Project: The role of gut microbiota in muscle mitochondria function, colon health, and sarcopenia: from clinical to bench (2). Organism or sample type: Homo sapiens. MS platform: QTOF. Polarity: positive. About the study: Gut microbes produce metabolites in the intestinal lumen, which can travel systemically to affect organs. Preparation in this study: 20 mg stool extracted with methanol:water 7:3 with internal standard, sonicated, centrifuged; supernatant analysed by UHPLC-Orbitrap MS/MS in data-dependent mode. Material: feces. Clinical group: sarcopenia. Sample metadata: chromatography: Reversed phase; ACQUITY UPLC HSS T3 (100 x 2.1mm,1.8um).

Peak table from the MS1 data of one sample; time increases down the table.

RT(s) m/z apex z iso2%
252 307.163 6.4e2 - -
252 338.967 4.9e2 - -
252 140.107 4.1e2 - -
252 355.172 2.9e2 - -
253 100.076 3.9e2 - -
253 299.147 3.8e2 - -
253 353.134 3.7e2 - -
253 375.116 3.5e2 - -
254 168.102 4.6e2 - -
254 403.183 4.2e2 - -
254 571.311 3.3e2 - -
254 102.969 4.2e2 - -
254 111.044 3.7e2 - -
254 97.065 3.6e2 - -
254 205.122 3.2e2 - -
255 279.158 6.2e2 - -
255 71.953 3.9e2 - -
255 266.107 7.5e2 - -
255 197.153 3.6e2 - -
256 353.169 6.7e2 - -
256 137.097 2.5e2 - -
256 286.201 7.1e2 - -
257 282.102 7.4e2 - -
257 351.191 9.2e2 - -
257 267.120 4.6e2 - -
257 157.974 2.8e2 - -
257 363.178 2.6e2 - -
258 374.253 9.4e2 - -
259 293.079 9.6e2 - -
259 277.106 8.2e2 - -
259 325.106 6.7e2 - -
259 159.992 3.0e2 - -
259 72.938 2.6e2 - -
260 498.258 6.1e2 - -
260 268.123 8.8e2 - -
260 201.087 7.8e2 - -
260 343.104 4.9e2 - -
260 405.245 3.0e2 - -
261 283.082 3.9e2 - -
261 83.086 6.2e2 - -
